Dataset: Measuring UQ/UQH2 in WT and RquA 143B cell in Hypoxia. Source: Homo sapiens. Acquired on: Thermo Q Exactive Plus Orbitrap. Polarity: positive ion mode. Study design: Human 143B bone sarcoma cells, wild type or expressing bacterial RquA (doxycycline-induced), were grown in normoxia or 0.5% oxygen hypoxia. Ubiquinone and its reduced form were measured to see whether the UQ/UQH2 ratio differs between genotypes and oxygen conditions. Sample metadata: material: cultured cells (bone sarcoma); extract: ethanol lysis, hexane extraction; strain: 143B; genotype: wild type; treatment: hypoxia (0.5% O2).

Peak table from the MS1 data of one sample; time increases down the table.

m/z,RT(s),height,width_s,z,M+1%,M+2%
758.348,237,9.5e4,8,-,-,-
842.724,237,9.3e4,4,-,-,-
703.372,237,7.2e4,4,-,-,-
819.601,237,7.0e4,2,-,-,-
763.751,237,3.8e4,1,-,-,-
801.668,238,1.5e5,3,-,-,-
737.579,238,8.8e4,14,-,-,-
846.629,238,8.2e4,6,-,-,-
605.549,238,7.7e4,6,-,-,-
758.283,238,9.8e4,19,1,48,-
777.565,238,9.6e4,2,-,-,-
740.536,238,9.3e4,3,1,51,-
723.597,238,8.7e4,1,-,-,-
828.669,238,7.2e4,3,-,-,-
733.455,238,8.5e4,2,-,-,-
813.531,238,1.7e5,2,-,-,-
827.687,238,8.0e4,2,-,-,-
761.301,238,6.2e4,1,-,-,-
626.615,239,8.1e4,1,-,-,-
732.774,239,6.0e4,2,-,-,-
689.556,239,6.8e4,3,-,-,-
777.581,239,7.4e4,2,-,-,-
858.606,239,4.4e4,4,-,-,-
826.650,239,1.2e5,11,-,-,-
758.855,239,7.5e4,8,-,-,-
758.800,239,4.8e4,2,-,-,-
865.650,239,1.2e5,20,-,-,-
912.594,240,4.6e4,5,-,-,-
731.583,240,1.4e5,17,-,-,-
678.539,240,8.0e4,1,-,-,-
694.568,240,4.7e4,12,-,-,-
626.621,240,1.3e5,1,1,46,-
863.680,240,8.1e4,1,-,-,-
629.623,240,8.0e4,2,-,-,-
605.536,240,3.7e4,4,-,-,-
882.610,240,4.8e4,1,-,-,-
740.518,240,1.0e5,9,-,-,-
827.681,240,7.3e4,5,-,-,-
761.300,240,4.8e4,2,-,-,-
803.632,240,1.0e5,17,-,-,-
760.873,240,9.7e4,1,-,-,-
777.566,240,8.9e4,1,-,-,-
866.659,240,6.4e4,9,1,73,-
701.566,241,6.7e4,5,-,-,-
726.549,241,6.3e4,3,-,-,-
655.566,241,6.2e4,4,-,-,-
724.532,241,4.6e4,1,-,-,-
627.530,241,3.8e4,2,-,-,-
788.914,241,7.0e4,3,-,-,-
849.657,241,1.2e5,7,-,-,-
714.509,241,9.7e4,3,-,-,-
723.599,241,7.5e4,4,-,-,-
842.710,241,6.4e4,3,-,-,-
891.691,241,6.1e4,5,-,-,-
828.653,241,6.2e4,1,-,-,-
678.525,241,6.5e4,2,-,-,-
847.636,241,5.0e4,1,-,-,-
606.552,241,4.9e4,2,-,-,-
759.289,241,3.9e4,1,-,-,-
717.567,241,1.7e5,15,-,-,-
638.623,241,4.9e4,3,-,-,-
688.501,241,4.5e4,3,-,-,-
758.347,242,7.3e4,5,-,-,-
850.657,242,8.4e4,14,-,-,-
828.665,242,6.1e4,2,-,-,-
862.636,242,1.3e5,15,-,-,-
777.567,242,6.7e4,4,-,-,-
696.492,242,1.2e5,5,-,-,-
852.643,242,5.9e4,8,-,-,-
714.504,242,8.1e4,7,1,58,-
890.669,242,7.6e4,9,-,-,-
866.673,242,6.9e4,7,-,-,-
847.630,242,6.4e4,4,-,-,-
629.542,243,3.8e4,1,-,-,-
781.581,243,1.6e5,5,-,-,-
819.601,243,8.6e4,15,-,-,-
697.501,243,6.2e4,5,-,-,-
606.628,243,6.8e4,1,-,-,-
732.774,243,4.0e4,2,-,-,-
842.726,243,7.1e4,1,-,-,-
760.871,243,8.5e4,16,-,-,-
828.651,243,6.5e4,5,-,-,-
655.559,243,8.6e4,3,-,-,-
890.681,243,7.4e4,8,-,-,-
818.592,243,1.6e5,13,-,-,-
776.594,243,1.4e5,2,-,-,-
846.620,243,9.1e4,11,-,-,-
678.523,243,5.0e4,3,-,-,-
765.624,243,4.9e4,1,-,-,-
842.708,243,4.8e4,4,-,-,-
847.642,243,4.6e4,1,-,-,-
831.691,244,3.8e4,4,-,-,-
817.699,244,1.6e5,4,-,-,-
602.604,244,8.6e4,5,-,-,-
724.530,244,4.6e4,10,-,-,-
624.583,244,4.6e4,4,-,-,-
764.500,244,9.1e4,1,-,-,-
750.538,244,7.5e4,1,-,-,-
908.630,244,7.2e4,3,-,-,-
723.596,244,4.9e4,3,-,-,-
